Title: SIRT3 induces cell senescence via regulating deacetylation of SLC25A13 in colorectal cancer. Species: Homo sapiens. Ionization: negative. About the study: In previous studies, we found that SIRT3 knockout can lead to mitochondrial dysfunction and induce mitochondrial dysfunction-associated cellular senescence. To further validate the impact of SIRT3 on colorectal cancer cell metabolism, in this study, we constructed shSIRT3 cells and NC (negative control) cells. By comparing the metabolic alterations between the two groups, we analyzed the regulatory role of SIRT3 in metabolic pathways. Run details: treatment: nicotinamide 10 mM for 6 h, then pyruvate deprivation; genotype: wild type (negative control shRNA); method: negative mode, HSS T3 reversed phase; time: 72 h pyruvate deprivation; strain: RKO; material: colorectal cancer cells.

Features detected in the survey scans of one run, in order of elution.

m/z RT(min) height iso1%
172.0611 13.20 1.0e6 -
122.0340 13.20 8.5e5 -
171.0658 13.20 7.5e5 -
147.0658 13.20 7.0e5 -
349.2370 13.20 6.8e5 -
108.0184 13.20 6.1e5 -
90.0078 13.20 5.8e5 -
225.0879 13.20 4.2e5 -
120.0184 13.20 3.7e5 -
200.0924 13.20 3.7e5 -
150.0290 13.20 3.6e5 -
78.9571 13.20 3.5e5 -
367.2114 13.20 3.4e5 -
183.0653 13.20 3.4e5 -
188.0560 13.20 3.1e5 -
210.0768 13.20 3.0e5 -
99.0432 13.20 2.3e5 -
159.0292 13.20 2.3e5 -
138.0290 13.20 2.3e5 -
190.0717 13.20 2.3e5 -
132.0184 13.20 2.3e5 -
227.1035 13.20 2.3e5 -
160.0610 13.20 2.2e5 -
204.0874 13.20 2.2e5 -
252.0989 13.20 2.1e5 -
151.0494 13.20 2.1e5 -
133.0123 13.20 2.1e5 -
221.1168 13.20 2.0e5 -
146.0341 13.20 2.0e5 -
97.0024 13.20 2.0e5 -
203.0557 13.20 1.9e5 -
724.5246 13.20 1.8e5 -
105.0439 13.20 1.8e5 -
121.0388 13.20 1.8e5 -
199.0603 13.20 1.7e5 -
155.0695 13.20 1.6e5 -
582.5077 13.22 2.0e6 32
269.2110 13.22 1.7e6 15
370.2768 13.22 1.4e6 29
353.1988 13.22 1.4e6 17
310.2010 13.22 1.2e6 -
121.0500 13.22 9.6e5 -
163.0607 13.22 8.0e5 -
231.9302 13.22 7.6e5 -
171.1009 13.22 7.4e5 -
370.2218 13.22 6.5e5 -
338.2323 13.22 6.3e5 -
199.0959 13.22 5.8e5 -
267.1953 13.22 5.2e5 -
354.2269 13.22 4.5e5 -
365.2301 13.22 3.9e5 -
431.3358 13.22 3.6e5 -
308.2218 13.22 3.2e5 -
427.2980 13.22 3.1e5 -
299.2577 13.22 3.1e5 -
433.3300 13.22 2.9e5 -
278.2113 13.22 2.8e5 -
601.3650 13.22 2.5e5 -
152.0447 13.22 2.4e5 -
281.0655 13.22 2.3e5 -
277.1432 13.22 2.2e5 -
214.0716 13.22 2.1e5 -
251.1275 13.22 2.0e5 -
401.1618 13.22 2.0e5 -
112.0021 13.22 1.9e5 -
507.2868 13.22 1.7e5 -
686.4733 13.22 1.6e5 -
142.9271 13.23 2.0e6 -
285.2058 13.23 1.9e6 16
101.9318 13.23 1.6e6 -
312.2167 13.23 1.5e6 -
114.9322 13.23 1.1e6 -
165.0175 13.23 1.1e6 -
283.1902 13.23 1.1e6 -
377.2710 13.23 9.2e5 -
284.2218 13.23 7.4e5 -
133.9217 13.23 6.4e5 -
98.9372 13.23 6.3e5 -
744.5536 13.23 6.3e5 -
402.2632 13.23 5.6e5 -
400.2476 13.23 5.2e5 -
299.1849 13.23 4.0e5 -
381.2295 13.23 4.0e5 -
480.2968 13.23 4.0e5 -
296.2217 13.23 3.7e5 -
314.2147 13.23 3.7e5 -
161.0814 13.23 3.5e5 -
123.0180 13.23 3.2e5 -
318.2535 13.23 3.2e5 -
281.2110 13.23 3.0e5 -
96.8361 13.23 3.0e5 -
722.5113 13.23 2.9e5 -
158.0454 13.23 2.9e5 -
287.2216 13.23 2.8e5 -
130.9271 13.23 2.8e5 -
239.1036 13.23 2.8e5 -
189.0764 13.23 2.8e5 -
765.5237 13.23 2.8e5 -
200.0559 13.23 2.7e5 -
97.9294 13.23 2.6e5 -
186.1118 13.23 2.6e5 -
187.0606 13.23 2.5e5 -
382.1438 13.23 2.5e5 -
157.0852 13.23 2.3e5 -
249.0979 13.23 2.3e5 -
315.2166 13.23 2.2e5 -
727.5442 13.23 2.0e5 -
134.9199 13.23 2.0e5 -
177.0764 13.23 2.0e5 -
224.0924 13.23 2.0e5 -
747.5149 13.23 1.9e5 -
216.0874 13.23 1.9e5 -
188.0924 13.23 1.9e5 -
241.0825 13.23 1.9e5 -
165.0399 13.23 1.6e5 -
494.2867 13.23 1.6e5 -
201.0878 13.23 1.5e5 -
298.2010 13.25 6.2e5 -
418.2581 13.25 6.2e5 -
299.2214 13.25 5.7e5 -
370.2943 13.25 5.1e5 -
767.5398 13.25 4.1e5 -
693.6201 13.25 3.0e5 -
173.0451 13.25 2.8e5 -
368.2330 13.25 2.0e5 -
509.2861 13.25 1.9e5 -
189.0399 13.25 1.8e5 -
187.0720 13.25 1.7e5 -
132.0548 13.26 8.4e5 -
92.0235 13.26 7.9e5 -
427.3197 13.26 5.8e5 31
198.0768 13.26 5.3e5 -
175.0608 13.26 3.9e5 -
212.0925 13.26 3.5e5 -
144.0548 13.26 2.9e5 -
459.2185 13.26 2.4e5 -
232.0826 13.26 2.0e5 -
133.0388 13.26 2.0e5 -
237.0879 13.26 1.9e5 -
162.0655 13.26 1.8e5 -
108.0548 13.26 1.6e5 -
101.0589 13.26 1.6e5 -
223.0721 13.26 1.5e5 -
191.0557 13.28 1.0e6 -
107.0361 13.28 3.0e5 -
119.0232 13.28 1.8e5 -
123.0544 13.28 1.8e5 -
182.0451 13.28 1.7e5 -
134.0453 13.30 1.7e6 -
110.0340 13.30 1.2e6 -
120.0548 13.30 8.7e5 -
196.0236 13.30 2.6e5 -
275.0100 13.30 2.0e5 -
103.0381 13.30 1.6e5 -
205.9647 13.31 3.8e5 -
169.0499 13.31 2.0e5 -
196.9704 13.31 1.7e5 -
154.0128 13.33 1.9e5 -
133.0501 13.34 7.8e5 -
213.0137 13.34 2.3e5 -
160.0498 13.34 2.3e5 -
141.0187 13.34 2.2e5 -
207.0871 13.34 1.9e5 -
241.1796 13.34 1.8e5 -
352.2478 13.36 2.1e6 23
311.2215 13.36 1.1e6 -
285.2423 13.36 1.1e6 -
186.0768 13.36 9.2e5 -
295.2265 13.36 8.4e5 -
364.2478 13.36 8.3e5 -
370.2768 13.36 7.9e5 -
199.0960 13.36 6.2e5 -
165.0175 13.36 6.1e5 -
293.2110 13.36 5.9e5 -
692.6164 13.36 5.1e5 -
115.9231 13.36 4.8e5 -
309.2059 13.36 4.8e5 -
701.5291 13.36 4.4e5 -
201.1116 13.36 4.4e5 -
346.2138 13.36 3.7e5 -
344.2691 13.36 3.6e5 -
325.2369 13.36 3.5e5 -
408.1592 13.36 3.4e5 -
213.1117 13.36 3.4e5 -
380.2426 13.36 3.4e5 -
664.5860 13.36 3.1e5 -
334.2373 13.36 3.0e5 -
115.8788 13.36 2.9e5 -
307.2265 13.36 2.8e5 -
125.0337 13.36 2.8e5 -
97.9294 13.36 2.7e5 -
202.0714 13.36 2.7e5 -
313.2372 13.36 2.6e5 -
227.1273 13.36 2.4e5 -
381.2449 13.36 2.3e5 -
301.0705 13.36 2.2e5 -
150.0654 13.36 2.0e5 -
736.4889 13.36 1.9e5 -
281.0653 13.36 1.8e5 -
325.1990 13.36 1.7e5 -
